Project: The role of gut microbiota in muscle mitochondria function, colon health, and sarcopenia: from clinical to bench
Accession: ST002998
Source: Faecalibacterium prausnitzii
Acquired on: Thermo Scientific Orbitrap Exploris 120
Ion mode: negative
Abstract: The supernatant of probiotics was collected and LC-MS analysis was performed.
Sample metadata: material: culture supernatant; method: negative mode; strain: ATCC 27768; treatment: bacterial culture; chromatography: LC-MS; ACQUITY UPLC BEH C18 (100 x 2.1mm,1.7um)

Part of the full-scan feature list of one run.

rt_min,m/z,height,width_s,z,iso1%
0.23,143.0,1.2e7,3,1,6
0.23,217.0,7.5e6,3,1,9
0.23,265.1,4.4e6,2,-,-
0.25,187.0,9.5e7,3,1,8
0.25,293.0,1.9e7,3,1,15
0.25,203.0,6.8e6,3,-,-
0.25,226.0,4.6e6,4,-,-
0.25,173.0,4.2e6,3,-,-
0.25,201.0,4.0e6,3,-,-
0.25,293.2,4.0e6,3,-,-
0.26,311.2,3.6e7,2,1,35
0.26,186.0,4.6e6,3,-,-
0.26,321.0,3.0e6,3,1,13
0.27,325.2,5.5e7,3,1,19
0.27,339.2,3.3e7,3,1,21
0.27,297.2,2.9e7,3,1,15
0.27,215.0,7.7e6,5,1,8
0.28,309.0,2.0e7,3,1,17
0.28,212.0,4.1e6,3,-,-
0.29,240.0,1.6e7,3,1,9
0.30,158.1,7.0e7,2,1,12
0.30,245.0,1.2e7,3,1,12
0.30,242.2,7.1e6,2,1,14
0.30,242.0,6.5e6,3,1,15
0.30,167.0,5.3e6,6,-,-
0.30,211.1,3.3e6,3,-,-
0.31,249.2,2.5e7,2,1,12
0.31,239.1,2.0e7,3,-,-
0.31,195.1,6.2e6,2,1,12
0.32,105.0,1.7e7,3,-,-
0.32,262.1,1.3e7,3,1,9
0.32,301.1,1.0e7,3,1,14
0.32,144.0,7.5e6,3,-,-
0.32,228.1,6.4e6,3,-,-
0.32,137.0,6.0e6,2,1,9
0.32,315.1,6.0e6,2,1,17
0.34,255.2,3.9e7,3,1,17
0.34,410.2,3.1e7,2,1,15
0.34,283.3,3.1e7,2,1,19
0.34,103.0,1.2e7,3,1,4
0.34,157.1,1.1e7,2,-,-
0.34,347.2,9.5e6,2,1,15
0.34,182.0,7.1e6,3,-,-
0.34,293.2,5.0e6,3,1,21
0.34,171.1,4.0e6,2,-,-
0.34,180.1,3.7e6,3,1,22
0.34,287.1,3.4e6,3,1,14
0.34,281.2,3.4e6,3,-,-
0.34,111.0,3.3e6,3,-,-
0.34,199.2,3.1e6,3,-,-
0.35,282.1,3.0e6,3,-,-
0.36,147.0,6.7e6,3,-,-
0.36,382.1,5.3e6,3,1,17
0.36,275.1,3.5e6,3,1,22
0.37,259.1,1.5e8,3,1,15
0.38,519.2,1.3e7,3,1,30
0.40,145.0,8.7e6,3,1,6
0.41,103.0,1.6e7,3,1,5
0.42,182.0,1.0e7,3,1,9
0.42,240.0,9.6e6,3,1,6
0.42,127.9,4.9e6,3,-,-
0.42,213.1,3.0e6,3,-,-
0.43,255.2,4.6e7,3,1,18
0.43,283.3,2.4e7,2,1,18
0.43,258.0,1.9e7,3,-,-
0.43,157.0,5.4e6,3,-,-
0.43,137.0,4.5e6,3,-,-
0.43,232.0,3.0e6,4,-,-
0.43,127.0,3.0e6,4,-,-
0.45,151.0,8.8e6,2,1,9
0.45,282.1,6.0e6,3,-,-
0.45,247.0,4.9e6,3,-,-
0.46,347.2,4.1e7,3,1,15
0.46,228.1,1.8e7,2,1,13
0.46,171.1,1.6e7,2,1,18
0.46,277.1,1.2e7,6,1,12
0.46,184.1,8.1e6,2,1,11
0.46,242.1,8.0e6,2,-,-
0.46,214.1,7.5e6,3,1,15
0.46,298.2,6.8e6,2,1,21
0.46,108.0,5.3e6,2,-,-
0.46,198.1,3.0e6,3,-,-
0.47,157.1,3.8e7,3,-,-
0.47,309.1,1.9e7,3,1,20
0.47,180.1,1.3e7,3,-,-
0.47,293.1,1.2e7,5,1,17
0.47,569.2,8.4e6,2,-,-
0.47,179.0,6.3e6,3,-,-
0.47,138.0,6.1e6,4,-,-
0.47,316.1,3.5e6,2,-,-
0.47,205.1,3.3e6,2,-,-
0.47,199.1,3.2e6,3,-,-
0.48,519.2,7.8e7,4,-,-
0.48,260.1,7.0e7,4,1,21
0.48,275.1,2.7e7,3,1,19
0.48,535.3,1.1e7,3,1,37
0.48,233.0,5.2e6,3,-,-
0.48,241.1,5.0e6,3,-,-
0.48,521.2,5.0e6,4,-,-
0.48,161.0,4.7e6,3,-,-
0.49,176.0,1.1e7,3,-,-
0.49,319.1,1.1e7,3,1,15
0.49,401.1,8.5e6,2,-,-
0.49,399.1,7.7e6,2,-,-
0.50,143.1,1.0e7,2,1,12
0.50,256.1,6.9e6,3,1,15
0.50,121.0,6.4e6,3,-,-
0.50,213.1,6.2e6,3,-,-
0.50,203.1,6.2e6,3,-,-
0.51,80.9,4.8e7,4,-,-
0.51,78.9,4.4e7,4,-,-
0.51,348.1,9.7e6,3,1,25
0.51,359.0,5.4e6,3,1,15
0.51,357.0,5.3e6,3,-,-
0.51,553.2,4.1e6,3,1,27
0.55,242.1,1.4e7,3,1,13
0.55,124.0,7.0e6,3,-,-
0.55,153.1,5.4e6,4,-,-
0.55,73.0,3.0e6,3,-,-
0.56,286.1,7.2e6,3,1,16
0.56,155.1,3.9e6,3,-,-
0.56,248.1,3.5e6,3,-,-
0.57,169.1,6.0e7,4,1,9
0.57,199.1,3.4e7,4,-,-
0.57,125.0,2.6e7,3,1,5
0.57,187.1,5.6e6,3,-,-
0.57,167.1,4.8e6,4,-,-
0.57,527.3,3.8e6,4,1,36
0.57,231.1,3.2e6,3,-,-
0.58,203.1,2.9e7,3,1,12
0.58,200.1,1.6e7,6,1,10
0.58,156.1,8.4e6,6,-,-
0.58,281.1,3.3e6,4,1,22
0.59,233.1,2.3e7,5,-,-
0.59,195.0,7.2e6,4,1,15
0.59,159.1,4.6e6,4,-,-
0.59,269.1,3.5e6,9,-,-
0.59,189.0,3.0e6,5,-,-
0.60,119.0,1.3e7,3,1,4
0.60,325.1,1.2e7,3,1,20
0.60,87.0,9.1e6,3,-,-
0.60,161.0,5.3e6,3,-,-
0.61,101.0,5.3e6,4,1,4
0.61,206.0,3.8e6,4,-,-
0.62,230.1,1.2e7,4,-,-
0.62,283.1,8.1e6,5,1,16
0.62,218.0,3.6e6,5,-,-
0.62,299.2,3.6e6,3,-,-
0.62,285.2,3.4e6,7,1,15
0.62,232.0,3.2e6,3,-,-
0.62,188.0,3.1e6,3,-,-
0.63,111.0,2.6e8,3,1,5
0.63,179.1,1.0e7,4,1,9
0.63,186.1,9.3e6,5,-,-
0.63,245.0,8.7e6,3,-,-
0.63,238.1,7.2e6,4,1,12
0.63,142.1,4.1e6,5,-,-
0.65,272.1,1.4e7,3,1,14
0.65,115.1,6.9e6,5,-,-
0.65,242.1,6.4e6,3,1,13
0.66,187.1,3.9e6,3,-,-
0.66,155.1,3.4e6,3,-,-
0.66,217.1,3.4e6,3,-,-
0.67,226.1,1.7e8,4,1,10
0.67,151.0,7.4e6,5,-,-
0.67,129.0,7.0e6,4,-,-
0.68,165.1,8.2e7,6,1,9
0.68,260.1,4.9e7,3,1,14
0.68,219.1,3.3e7,4,1,13
0.68,153.1,1.2e7,4,-,-
0.68,147.0,8.3e6,6,-,-
0.68,73.0,6.4e6,3,-,-
0.68,183.1,5.4e6,3,-,-
0.68,135.0,4.0e6,3,-,-
0.68,71.0,3.0e6,3,-,-
0.70,240.1,9.0e7,5,1,11
0.70,263.1,8.0e6,3,1,10
0.71,295.1,2.0e7,3,1,14
0.71,235.1,1.2e7,4,1,11
0.72,168.1,1.0e8,6,1,9
0.72,249.1,1.4e7,3,1,12
0.72,150.1,1.1e7,7,-,-
0.72,274.1,8.8e6,3,-,-
0.72,334.1,3.8e6,4,1,20
0.76,162.1,5.8e6,5,-,-
0.78,215.1,6.2e6,11,-,-
0.79,244.1,3.7e7,5,1,10
0.79,153.1,9.7e6,5,-,-
0.79,183.1,6.0e6,5,-,-
0.80,121.0,1.7e7,6,1,10
0.80,101.1,1.7e7,3,1,5
0.82,234.1,5.2e7,10,-,-
0.82,212.1,3.1e7,6,1,12
0.82,182.0,6.2e6,11,-,-
0.82,238.1,5.9e6,7,1,13
0.82,272.1,5.0e6,8,1,17
0.82,127.1,3.2e6,5,1,10
0.83,131.1,9.2e7,11,1,7
0.83,191.0,1.3e7,8,-,-
0.83,216.1,6.5e6,9,-,-
